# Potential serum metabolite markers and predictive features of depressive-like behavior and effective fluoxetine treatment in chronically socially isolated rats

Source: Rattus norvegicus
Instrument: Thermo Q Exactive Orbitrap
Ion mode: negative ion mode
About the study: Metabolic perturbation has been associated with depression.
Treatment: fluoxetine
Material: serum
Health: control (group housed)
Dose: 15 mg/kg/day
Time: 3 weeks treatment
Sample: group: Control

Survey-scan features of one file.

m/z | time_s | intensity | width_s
232.9318 | 615 | 7.5e4 | 13
144.0313 | 615 | 7.3e4 | 13
131.0474 | 615 | 7.1e4 | 42
253.0567 | 615 | 6.4e4 | 23
212.0240 | 619 | 4.9e5 | 13
108.9032 | 619 | 3.9e5 | 13
315.0932 | 619 | 3.7e5 | 13
155.8752 | 619 | 3.0e5 | 16
86.0001 | 619 | 2.2e5 | 20
116.9084 | 619 | 2.0e5 | 32
117.0571 | 619 | 1.5e5 | 782
187.9426 | 619 | 1.3e5 | 19
96.0100 | 619 | 1.3e5 | 16
66.0097 | 619 | 9.2e4 | 36
156.0676 | 619 | 7.2e4 | 13
120.9025 | 619 | 6.8e4 | 32
293.1757 | 619 | 5.3e4 | 23
159.0672 | 619 | 5.2e4 | 20
148.0449 | 619 | 5.1e4 | 36
201.8027 | 622 | 4.9e5 | 10
110.9003 | 622 | 2.5e5 | 16
174.9084 | 622 | 2.1e5 | 16
140.9872 | 622 | 8.9e4 | 17
83.0254 | 622 | 7.8e4 | 13
162.9833 | 622 | 5.1e4 | 13
380.2572 | 622 | 3.8e4 | 13
138.0208 | 622 | 3.8e4 | 46
588.3302 | 622 | 2.6e4 | 13
122.0009 | 622 | 2.3e4 | 13
130.0522 | 625 | 1.7e5 | 32
116.0730 | 625 | 1.1e5 | 85
73.9707 | 625 | 8.6e4 | 65
162.9580 | 625 | 8.4e4 | 13
243.9680 | 625 | 6.9e4 | 13
278.1243 | 625 | 6.1e4 | 17
208.9630 | 625 | 3.5e4 | 13
132.0678 | 629 | 3.2e5 | 13
309.0227 | 629 | 1.0e5 | 33
392.9842 | 629 | 5.0e4 | 20
192.9293 | 629 | 2.8e4 | 13
112.0166 | 629 | 1.5e4 | 13
202.8929 | 632 | 1.3e5 | 20
386.9142 | 632 | 6.0e4 | 20
362.0859 | 632 | 2.8e4 | 20
96.9610 | 632 | 2.5e4 | 46
286.8534 | 635 | 3.4e5 | 23
370.8147 | 635 | 3.2e5 | 23
288.8508 | 635 | 1.7e5 | 20
456.7735 | 635 | 1.6e5 | 17
128.9525 | 635 | 1.5e5 | 17
706.6608 | 635 | 1.5e5 | 17
128.9702 | 635 | 8.5e4 | 17
470.8750 | 635 | 6.8e4 | 20
224.0780 | 635 | 6.3e4 | 36
128.9778 | 635 | 6.2e4 | 17
616.7539 | 635 | 6.1e4 | 20
626.6955 | 635 | 5.8e4 | 13
542.7334 | 635 | 5.4e4 | 17
204.8899 | 635 | 5.4e4 | 20
760.7176 | 635 | 4.6e4 | 17
89.0350 | 635 | 4.5e4 | 49
290.8488 | 635 | 3.2e4 | 17
552.7624 | 639 | 6.6e5 | 13
636.7247 | 639 | 5.5e5 | 13
720.6864 | 639 | 5.5e5 | 13
468.8008 | 639 | 5.1e5 | 13
758.6710 | 639 | 5.0e5 | 13
884.6129 | 639 | 5.0e5 | 13
804.6484 | 639 | 4.4e5 | 13
384.8391 | 639 | 4.0e5 | 13
843.6316 | 639 | 3.5e5 | 13
538.7372 | 639 | 2.4e5 | 17
454.7763 | 639 | 2.4e5 | 17
340.9083 | 639 | 2.3e5 | 20
842.6313 | 639 | 2.3e5 | 13
300.8780 | 639 | 2.2e5 | 13
372.8121 | 639 | 1.9e5 | 17
424.8698 | 639 | 1.9e5 | 20
622.6993 | 639 | 1.7e5 | 17
540.7350 | 639 | 1.6e5 | 17
718.1906 | 639 | 1.6e5 | 13
624.6971 | 639 | 1.4e5 | 17
508.8308 | 639 | 1.3e5 | 17
708.6589 | 639 | 1.2e5 | 17
790.6228 | 639 | 1.1e5 | 13
888.6092 | 639 | 1.1e5 | 13
562.7816 | 639 | 9.0e4 | 13
394.8591 | 639 | 8.9e4 | 13
478.8205 | 639 | 8.6e4 | 13
676.7543 | 639 | 8.6e4 | 13
792.6216 | 639 | 7.6e4 | 17
806.6454 | 639 | 7.6e4 | 13
74.2221 | 639 | 6.2e4 | 13
554.8370 | 639 | 6.2e4 | 20
310.8977 | 639 | 6.0e4 | 13
510.8295 | 639 | 5.9e4 | 13
170.9711 | 639 | 5.5e4 | 20
132.9631 | 639 | 5.3e4 | 20
426.8683 | 639 | 5.2e4 | 13
374.8099 | 639 | 4.8e4 | 17
678.7532 | 639 | 4.8e4 | 13
594.7912 | 639 | 4.6e4 | 17
700.7170 | 639 | 4.6e4 | 17
90.0312 | 639 | 4.4e4 | 30
175.9966 | 639 | 4.4e4 | 17
458.7716 | 639 | 4.2e4 | 17
60.9754 | 639 | 3.7e4 | 17
84.9696 | 639 | 3.7e4 | 20
534.7907 | 639 | 3.5e4 | 17
302.9522 | 639 | 3.2e4 | 20
102.0207 | 639 | 2.2e4 | 23
128.9649 | 642 | 4.5e5 | 23
128.9547 | 642 | 2.6e5 | 20
218.9916 | 642 | 1.8e5 | 27
128.9688 | 642 | 1.8e5 | 17
129.0001 | 642 | 1.7e5 | 20
592.7931 | 642 | 1.3e5 | 13
364.8695 | 642 | 1.3e5 | 20
280.9082 | 642 | 1.2e5 | 27
142.9764 | 642 | 1.1e5 | 20
532.7922 | 642 | 1.1e5 | 20
256.9473 | 642 | 1.0e5 | 20
448.8309 | 642 | 9.4e4 | 23
128.9434 | 642 | 6.3e4 | 20
128.9811 | 642 | 5.9e4 | 13
125.0370 | 642 | 5.3e4 | 10
145.9508 | 642 | 5.1e4 | 30
216.9176 | 642 | 4.7e4 | 13
342.9065 | 642 | 4.6e4 | 13
784.6770 | 642 | 4.2e4 | 13
366.8679 | 642 | 3.6e4 | 20
450.8288 | 642 | 2.8e4 | 20
220.9895 | 642 | 2.3e4 | 23
196.9475 | 645 | 7.1e4 | 27
245.1144 | 648 | 3.3e5 | 13
263.0972 | 648 | 1.8e5 | 20
147.0688 | 648 | 2.8e4 | 10
114.0209 | 648 | 2.1e4 | 19
144.0394 | 648 | 2.0e4 | 19
112.0530 | 648 | 1.6e4 | 19
277.0862 | 652 | 6.6e5 | 10
243.9681 | 652 | 5.9e5 | 16
71.0139 | 652 | 5.5e5 | 23
61.9882 | 652 | 2.0e5 | 16
99.9267 | 652 | 1.5e5 | 19
159.0785 | 652 | 1.4e5 | 10
173.9633 | 652 | 7.1e4 | 16
244.9680 | 652 | 5.1e4 | 16
155.9530 | 652 | 4.7e4 | 16
201.9582 | 652 | 4.3e4 | 10
138.0320 | 652 | 3.9e4 | 19
378.2412 | 652 | 3.4e4 | 19
116.0366 | 652 | 3.3e4 | 19
192.9294 | 652 | 3.3e4 | 19
93.0101 | 652 | 3.1e4 | 23
217.0123 | 652 | 3.1e4 | 13
759.4148 | 652 | 3.0e4 | 13
150.9990 | 652 | 2.7e4 | 19
241.9738 | 652 | 2.5e4 | 16
191.0568 | 652 | 2.3e4 | 16
246.9782 | 652 | 2.3e4 | 16
112.0166 | 652 | 2.0e4 | 19
97.0053 | 652 | 1.8e4 | 16
564.3305 | 652 | 1.8e4 | 19
94.0053 | 652 | 1.5e4 | 19
380.2573 | 652 | 1.5e4 | 16
134.0007 | 652 | 1.4e4 | 19
86.0253 | 652 | 1.3e4 | 16
165.0316 | 652 | 1.1e4 | 16
110.0011 | 652 | 1.1e4 | 13
237.0620 | 652 | 8.4e3 | 16
754.8243 | 655 | 1.5e5 | 13
115.0526 | 655 | 1.5e5 | 13
289.9735 | 655 | 1.1e5 | 16
290.0645 | 655 | 1.0e5 | 16
236.0779 | 655 | 5.8e4 | 13
140.9872 | 655 | 5.4e4 | 19
171.9479 | 655 | 4.8e4 | 16
540.3302 | 655 | 3.3e4 | 19
144.0465 | 655 | 2.6e4 | 46
144.0313 | 655 | 2.1e4 | 16
130.0602 | 655 | 2.0e4 | 19
217.9526 | 655 | 1.5e4 | 13
162.0782 | 655 | 1.5e4 | 13
163.0622 | 655 | 1.3e4 | 13
132.0395 | 655 | 1.3e4 | 16
191.0107 | 655 | 1.1e4 | 16
145.0881 | 655 | 8.9e3 | 16
133.0154 | 658 | 3.4e5 | 13
89.0279 | 658 | 3.1e5 | 19
132.0678 | 658 | 3.0e5 | 13
147.0310 | 658 | 2.4e5 | 16
196.0750 | 658 | 1.8e5 | 13
250.1296 | 658 | 8.6e4 | 10
274.0906 | 658 | 5.6e4 | 13
135.0361 | 658 | 4.2e4 | 13
185.0939 | 658 | 3.9e4 | 10
187.9426 | 658 | 1.4e4 | 16
100.0049 | 658 | 1.4e4 | 16
140.0111 | 658 | 1.2e4 | 16
